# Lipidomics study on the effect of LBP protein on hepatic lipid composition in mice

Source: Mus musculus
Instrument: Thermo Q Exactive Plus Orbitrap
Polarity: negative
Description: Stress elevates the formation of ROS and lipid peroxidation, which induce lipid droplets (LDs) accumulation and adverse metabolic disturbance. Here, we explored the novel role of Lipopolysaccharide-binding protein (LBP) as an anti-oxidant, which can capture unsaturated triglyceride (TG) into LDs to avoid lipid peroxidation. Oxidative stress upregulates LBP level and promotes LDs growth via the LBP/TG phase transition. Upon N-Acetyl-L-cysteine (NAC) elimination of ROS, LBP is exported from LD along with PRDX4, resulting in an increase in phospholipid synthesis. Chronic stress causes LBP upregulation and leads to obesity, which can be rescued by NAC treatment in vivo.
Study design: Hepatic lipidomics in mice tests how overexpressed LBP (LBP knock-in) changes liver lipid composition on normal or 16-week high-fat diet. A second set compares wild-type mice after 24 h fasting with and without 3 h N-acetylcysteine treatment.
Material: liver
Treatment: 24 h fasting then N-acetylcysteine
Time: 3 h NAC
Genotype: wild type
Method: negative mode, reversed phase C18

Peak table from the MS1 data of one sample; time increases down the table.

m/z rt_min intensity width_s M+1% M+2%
201.150 9.73 2.0e6 8 - -
698.513 9.75 4.4e6 6 52 15
1614.168 9.77 1.1e7 5 95 56
728.524 9.77 5.3e6 7 42 12
760.529 9.77 1.3e6 7 63 -
854.592 9.79 5.8e8 8 52 15
1664.185 9.79 2.1e7 6 102 56
213.648 9.79 6.4e6 8 15 -
213.899 9.79 3.3e6 8 - -
855.517 9.79 1.3e6 5 - -
213.655 9.81 2.8e6 8 16 -
922.579 9.81 1.6e6 9 57 -
795.575 9.81 1.6e6 8 - -
213.905 9.81 1.5e6 8 - -
1600.132 9.85 1.4e7 8 104 58
880.607 9.85 8.9e6 8 55 17
1550.115 9.85 1.8e6 6 81 -
790.540 9.87 6.0e8 6 52 14
582.511 9.87 2.0e8 7 40 9
1582.085 9.87 1.3e7 5 99 54
1328.051 9.87 5.6e6 5 90 38
536.505 9.87 4.1e6 7 33 -
816.554 9.87 3.2e6 7 37 15
858.527 9.87 2.1e6 8 49 -
898.581 9.90 7.1e6 13 67 21
775.551 9.90 3.5e6 7 53 -
572.482 9.90 1.4e6 7 - -
862.597 9.94 2.4e6 5 67 -
1576.134 9.96 3.4e6 7 112 50
1640.184 9.96 2.5e6 9 120 62
830.592 10.01 5.9e8 8 51 15
1616.184 10.01 2.2e7 7 98 51
207.648 10.01 6.6e6 8 15 -
748.529 10.01 4.6e6 7 48 -
770.570 10.01 4.5e6 8 50 12
207.899 10.01 3.2e6 8 - -
207.654 10.01 3.0e6 8 14 -
207.905 10.01 1.6e6 8 - -
794.573 10.03 3.0e6 7 48 15
690.510 10.03 2.0e6 5 44 -
608.527 10.05 4.8e6 7 44 -
892.607 10.05 2.7e6 7 52 -
724.528 10.05 1.6e6 8 43 -
1502.114 10.07 1.2e6 5 92 43
716.524 10.10 4.3e7 7 44 11
777.613 10.10 5.6e6 5 44 11
772.594 10.10 3.3e6 5 47 -
874.582 10.10 1.2e6 9 65 -
801.567 10.10 1.2e6 5 - -
736.531 10.12 3.5e6 7 46 -
1552.131 10.14 4.8e6 8 97 50
840.610 10.16 1.3e6 13 54 -
766.539 10.20 1.0e9 9 47 13
1534.085 10.20 4.1e7 6 99 51
762.568 10.20 1.4e6 10 51 -
792.554 10.23 2.8e7 5 56 15
1560.097 10.23 1.8e6 6 96 -
834.528 10.25 3.8e6 14 48 17
1480.889 10.25 2.1e6 5 63 32
880.608 10.27 1.6e7 7 52 16
789.614 10.27 5.0e6 5 45 -
856.607 10.29 5.8e7 7 51 15
1454.874 10.29 2.2e6 5 77 33
1578.147 10.29 2.0e6 8 96 55
1306.065 10.29 1.2e6 5 - -
584.526 10.31 3.1e7 7 41 9
818.593 10.31 8.1e6 9 52 16
838.597 10.31 3.1e6 7 55 -
742.540 10.36 4.1e8 6 46 12
774.544 10.36 5.5e7 6 48 -
1486.085 10.36 7.2e6 5 108 50
810.529 10.36 4.1e6 17 44 15
1510.085 10.36 3.5e6 7 98 54
1518.091 10.36 2.1e6 5 94 48
750.544 10.38 3.4e7 6 47 13
764.582 10.38 1.0e7 8 47 -
868.608 10.38 8.2e6 6 56 16
804.553 10.38 7.3e6 5 45 14
790.597 10.42 1.4e7 8 46 12
596.527 10.49 9.8e6 7 40 9
586.498 10.49 1.2e6 7 45 32
840.613 10.51 8.4e6 7 52 13
776.558 10.53 1.2e7 16 51 -
780.555 10.53 4.9e6 7 51 14
753.564 10.53 3.6e6 7 26 -
804.577 10.53 1.9e6 23 52 -
792.555 10.58 4.5e7 6 50 15
844.608 10.58 1.2e7 6 52 15
778.570 10.60 3.2e6 19 47 -
768.555 10.62 4.7e7 7 48 13
882.623 10.62 2.0e7 7 54 17
836.543 10.62 1.3e6 7 42 -
730.540 10.64 2.6e6 9 52 12
750.544 10.69 1.3e8 7 48 13
700.529 10.69 5.8e6 7 47 -
818.533 10.69 2.6e6 7 53 16
1502.096 10.69 1.6e6 5 96 45
780.555 10.71 1.4e7 7 51 13
776.560 10.71 1.2e7 7 52 -
686.573 10.71 3.5e6 5 46 13
816.613 10.73 3.3e6 8 55 13
806.592 10.78 6.8e7 7 48 14
874.580 10.78 1.9e6 7 55 16
829.645 10.80 8.5e6 7 52 15
1468.889 10.80 1.8e6 7 92 39
803.629 10.85 3.3e7 7 50 14
832.608 10.89 1.5e8 8 50 14
752.560 10.89 8.0e6 7 47 13
900.595 10.89 2.7e6 10 50 17
1620.215 10.89 2.1e6 7 115 55
778.574 10.89 1.9e6 8 55 -
208.152 10.89 1.8e6 8 13 -
726.545 10.91 9.8e6 7 47 -
756.555 10.91 2.8e6 7 49 13
788.561 10.91 1.2e6 5 39 -
794.571 10.94 6.4e7 5 50 14
855.660 10.94 5.8e7 7 53 15
882.623 10.94 1.8e6 7 45 -
764.560 10.94 1.6e6 7 46 -
971.663 10.94 1.3e6 7 - -
923.648 10.96 1.3e6 11 48 -
768.554 10.98 3.8e6 9 47 -
829.645 11.00 5.1e6 8 50 14
858.624 11.03 1.3e7 8 53 16
1185.736 11.05 2.6e6 33 72 -
681.512 11.07 4.8e6 6 41 9
649.553 11.07 2.1e6 7 40 14
971.663 11.07 1.2e6 7 71 -
610.541 11.10 4.2e8 7 42 10
600.514 11.10 4.0e7 8 39 33
627.532 11.10 1.3e7 8 39 8
564.537 11.10 8.6e6 8 36 7
728.560 11.10 6.9e6 8 45 11
678.529 11.10 3.2e6 8 46 -
890.628 11.10 2.7e6 7 54 24
1138.067 11.10 2.3e6 5 80 30
724.520 11.10 1.7e6 8 65 -
776.561 11.12 7.3e6 8 48 -
718.540 11.14 9.8e6 7 49 11
688.589 11.14 1.3e6 7 - -
707.529 11.16 6.0e6 7 42 11
762.508 11.16 1.8e6 16 - -
706.531 11.16 1.4e6 5 - -
663.521 11.16 1.3e6 5 38 -
653.492 11.16 1.2e6 5 46 -
752.560 11.18 4.2e6 7 45 -
265.148 11.18 1.5e6 12 13 -
744.555 11.21 5.3e7 8 47 13
812.543 11.21 2.6e6 8 44 13
820.586 11.23 2.2e6 7 50 15
636.558 11.25 5.2e6 7 41 10
800.626 11.25 5.0e6 7 52 16
764.560 11.25 1.7e6 7 47 -
653.548 11.25 1.5e6 7 49 19
626.529 11.25 1.3e6 7 - -
790.597 11.25 1.2e6 8 56 44
662.574 11.27 6.2e6 7 50 11
805.645 11.27 1.7e6 7 50 14
652.545 11.27 1.5e6 7 - -
892.644 11.30 2.3e6 8 57 17
1482.905 11.32 3.9e6 7 85 41
770.571 11.34 5.8e6 7 47 13
852.657 11.34 5.8e6 7 54 18
843.661 11.37 1.4e7 8 54 15
688.589 11.37 6.4e6 7 45 12
875.686 11.37 3.6e6 7 51 18
857.675 11.37 2.6e6 7 52 16
817.645 11.41 1.3e7 7 51 15
849.671 11.41 2.9e6 7 52 15
828.593 11.41 2.8e6 7 56 -
866.628 11.44 2.0e6 7 56 -
846.624 11.44 1.7e6 10 52 17
802.576 11.46 2.8e7 7 53 17
870.563 11.46 1.3e6 7 55 -
778.576 11.48 2.9e7 6 52 14
846.564 11.48 1.3e6 7 53 17
910.655 11.48 1.2e6 8 - -
612.558 11.51 3.3e7 6 43 9
602.530 11.51 3.7e6 7 40 37
680.545 11.51 2.7e6 7 42 9
629.548 11.51 2.4e6 7 38 10
726.535 11.51 1.4e6 7 57 16
792.613 11.53 4.5e6 8 49 13
818.627 11.60 1.6e6 8 49 14
804.592 11.65 8.1e6 7 50 16
868.644 11.65 3.0e6 8 53 17
780.592 11.67 7.1e6 7 49 14
624.558 11.69 1.4e7 7 42 10
614.529 11.69 3.4e6 7 38 35
641.548 11.69 2.0e6 7 41 11
692.545 11.69 1.5e6 8 40 9
872.684 11.76 2.5e6 7 57 17
796.587 11.76 1.4e6 7 51 16
822.602 11.79 2.0e6 7 52 14
778.576 11.81 2.2e7 7 50 -
728.560 11.81 4.8e6 8 43 -
676.589 11.81 2.7e6 8 47 12
846.564 11.81 1.4e6 6 48 -
814.642 11.83 1.7e6 7 54 15
846.669 11.83 1.3e6 6 49 -
844.644 11.83 1.3e6 7 60 -
1016.727 11.85 4.6e6 7 61 21
834.624 11.88 5.3e6 7 50 13
925.664 11.88 4.9e6 8 60 19
860.638 11.88 2.6e6 10 54 19
857.675 11.90 3.3e8 7 54 16
1670.353 11.90 8.5e6 6 112 56
797.652 11.90 4.2e6 7 52 18
214.419 11.90 3.8e6 7 15 -
214.670 11.90 1.9e6 7 - -
214.425 11.90 1.6e6 7 - -
990.711 11.95 3.5e6 7 58 21
1644.337 11.95 2.9e6 7 93 58
831.660 11.97 1.3e8 7 53 15
771.637 11.97 2.0e6 7 53 14
207.915 11.97 1.6e6 7 14 -
733.544 11.97 1.5e6 7 52 -
863.686 11.97 1.5e6 7 52 -
689.536 11.97 1.3e6 7 44 -
780.592 11.99 7.7e6 7 51 13
899.647 11.99 3.1e6 11 50 14
683.528 11.99 2.3e6 7 44 13
1618.321 11.99 2.0e6 5 89 51
730.576 11.99 1.9e6 7 41 13
754.576 12.04 4.7e6 7 47 -
293.176 12.04 1.8e6 21 19 -
709.544 12.06 3.8e6 6 47 11
638.574 12.06 1.9e6 6 46 11
626.574 12.08 3.4e6 5 44 10
769.623 12.13 2.4e6 7 49 -
696.615 12.18 2.5e6 7 44 11
756.592 12.20 4.2e6 6 46 -
664.589 12.22 3.9e7 6 48 11
655.564 12.22 7.9e6 7 43 14
772.587 12.22 6.6e6 6 44 12
654.561 12.22 6.4e6 7 - -
746.571 12.22 2.7e6 7 48 14
732.577 12.22 1.3e6 7 50 11
638.573 12.24 8.3e7 6 45 10
628.545 12.24 1.2e7 6 42 33
706.561 12.24 3.5e6 7 40 -
752.551 12.24 2.2e6 7 53 -
592.568 12.24 1.5e6 6 38 9
677.584 12.24 1.2e6 6 43 -
844.645 12.27 2.5e6 7 51 44
854.673 12.29 3.4e7 5 56 17
922.661 12.29 3.1e6 7 58 19
859.691 12.31 1.6e7 7 54 16
690.604 12.34 1.7e8 7 48 13
680.576 12.34 8.4e6 8 46 34
707.595 12.34 5.4e6 9 45 12
758.592 12.34 4.9e6 8 49 13
804.582 12.34 3.2e6 9 60 -
644.599 12.34 2.0e6 7 58 13
729.615 12.34 1.2e6 11 55 18
828.658 12.36 2.6e7 5 55 16
896.644 12.36 2.3e6 7 46 18
818.630 12.36 1.3e6 7 48 40
833.676 12.38 6.4e6 7 52 14
664.589 12.40 2.4e7 7 47 10
654.561 12.40 2.2e6 5 - -
732.577 12.40 1.9e6 5 43 9
871.692 12.45 7.5e6 7 54 16
1004.727 12.45 2.3e6 7 61 22
856.623 12.45 1.2e6 7 54 18
877.702 12.50 3.8e6 7 55 15
845.675 12.52 1.2e8 8 53 15
913.664 12.52 4.5e6 11 55 16
1646.352 12.52 2.1e6 6 110 58
785.653 12.52 1.7e6 7 53 15
211.419 12.52 1.4e6 8 15 -
830.608 12.54 2.3e6 6 58 -
666.605 12.61 2.3e6 5 40 13
640.589 12.63 7.3e6 7 44 11
710.631 12.70 1.2e7 6 47 13
700.602 12.70 2.0e6 7 53 39
778.618 12.70 1.7e6 6 48 13
692.620 12.73 1.0e7 7 48 12
682.591 12.73 1.2e6 7 48 -
678.604 12.75 3.6e7 5 47 12
668.576 12.75 5.6e6 5 52 30
684.616 12.75 5.4e6 5 45 11
695.595 12.75 3.2e6 5 44 10
746.592 12.75 2.7e6 5 46 11
792.582 12.75 2.1e6 7 62 19
652.589 12.82 2.0e7 7 45 10
642.561 12.82 3.6e6 7 41 36
720.576 12.82 2.0e6 7 42 13
766.567 12.82 1.3e6 6 55 19
806.608 12.86 1.7e6 7 54 -
704.621 12.86 1.6e6 7 47 16
842.673 12.89 2.3e7 5 53 16
910.661 12.89 3.1e6 5 52 16
832.646 12.89 2.0e6 7 57 44
874.700 12.89 1.9e6 7 55 17
847.691 12.91 3.8e6 7 55 15
668.576 12.93 4.4e6 5 - -
695.595 12.93 3.0e6 5 41 11
746.592 12.93 1.8e6 7 48 10
792.582 12.93 1.2e6 5 65 20
678.604 12.96 2.3e7 7 47 12
1018.743 12.96 6.9e6 7 62 21
885.707 12.96 3.3e6 6 57 18
685.544 12.98 1.6e6 7 42 10
859.691 13.05 1.8e8 8 53 15
927.679 13.05 5.6e6 12 59 18
1674.384 13.05 3.4e6 7 102 58
799.667 13.05 2.4e6 8 55 18
214.923 13.05 2.1e6 8 14 -
680.620 13.12 1.3e6 7 44 -
654.605 13.18 1.4e6 7 47 -
760.607 13.23 6.7e6 8 50 12
806.598 13.23 4.6e6 8 58 21
731.629 13.23 1.5e6 10 60 -
692.620 13.25 6.1e8 7 48 12
682.592 13.25 1.9e7 8 - -
709.610 13.25 8.2e6 10 48 14
646.615 13.25 7.3e6 7 54 13
684.592 13.25 7.2e6 11 44 11
1340.241 13.25 3.5e6 5 85 48
698.630 13.27 2.8e6 7 43 11
683.595 13.32 9.3e6 14 - -
666.605 13.34 2.1e8 7 47 11
656.577 13.34 1.3e7 5 41 36
734.592 13.34 4.4e6 8 50 10
620.599 13.34 3.2e6 7 40 -
780.582 13.34 2.8e6 8 70 22
856.689 13.39 4.1e7 5 55 17
924.677 13.39 4.3e6 7 60 18
846.660 13.39 2.4e6 7 47 44
718.638 13.39 1.4e6 7 56 -
861.706 13.43 4.8e6 8 52 14
873.707 13.55 1.2e7 8 55 17
694.635 13.64 6.8e7 5 49 12
684.608 13.64 1.3e7 5 47 37
711.626 13.64 4.9e6 5 43 9
762.624 13.64 1.2e6 7 52 11
668.620 13.69 1.8e7 7 45 11
658.592 13.69 3.9e6 7 43 36
706.636 13.76 1.4e7 7 49 13
696.607 13.76 3.7e6 6 - -
723.626 13.76 2.0e6 6 47 -
712.647 13.78 6.9e6 7 47 12
702.618 13.78 1.8e6 6 42 36
680.620 13.85 2.0e8 5 47 11
670.592 13.85 1.8e7 8 46 37
697.610 13.85 9.3e6 10 45 12
794.598 13.85 5.9e6 10 60 19
748.607 13.85 5.7e6 10 50 13
634.615 13.85 2.6e6 7 49 13
719.631 13.85 1.3e6 8 48 15
870.704 13.87 1.3e6 7 69 19
887.723 14.06 1.6e6 9 55 18
678.641 14.15 1.4e6 6 44 9
682.636 14.20 1.3e7 5 45 11
672.608 14.20 2.5e6 5 42 37
699.626 14.20 1.5e6 5 45 13
796.614 14.20 1.4e6 5 60 22
750.623 14.20 1.3e6 5 46 12
720.652 14.24 6.0e6 6 52 13
710.623 14.24 1.6e6 6 - -
694.635 14.33 3.5e8 5 48 12
684.608 14.33 2.2e7 10 46 37
711.626 14.33 1.0e7 10 48 12
762.623 14.33 7.1e6 11 49 12
648.630 14.33 4.3e6 7 54 12
1344.272 14.33 1.6e6 5 95 45
733.645 14.33 1.2e6 10 56 18
808.614 14.36 6.6e6 12 53 24
708.651 14.63 1.0e7 6 47 13
696.651 14.66 2.8e7 6 47 12
686.623 14.66 9.8e6 6 48 36
713.641 14.66 4.4e6 7 46 11
1445.950 14.68 2.0e6 15 89 -
708.651 14.77 1.8e7 7 50 13
698.623 14.77 5.4e6 7 52 40
725.642 14.77 4.2e6 7 49 12
1495.965 14.77 4.1e6 13 94 47
822.629 14.80 1.9e6 7 61 22
1498.982 14.96 1.4e6 10 45 -
1471.962 14.98 3.1e6 14 92 -
1421.950 15.01 4.1e6 10 89 42
1447.964 15.08 8.1e7 11 90 44
723.479 15.08 3.1e6 7 93 -
1469.946 15.08 2.3e6 25 90 -
722.667 15.17 3.1e6 6 48 12
1473.978 15.22 2.9e6 21 86 -
1423.965 15.45 1.7e6 18 84 -
1449.978 15.49 2.9e7 15 83 39
724.487 15.49 1.2e6 8 95 -
1475.995 15.54 1.0e7 14 89 44
1425.981 15.82 1.8e6 15 80 -
1452.998 15.84 6.7e6 15 47 16
1479.014 15.89 3.4e6 14 46 16
1427.996 16.15 1.4e6 14 80 40
231.931 16.26 4.8e6 37 - -
248.973 18.25 2.3e6 516 - -
854.592 20.95 2.0e6 6 50 18
850.561 20.95 1.9e6 6 53 21
802.561 20.95 1.7e6 6 48 -
830.592 20.95 1.5e6 6 53 22
766.540 20.95 1.3e6 6 47 14
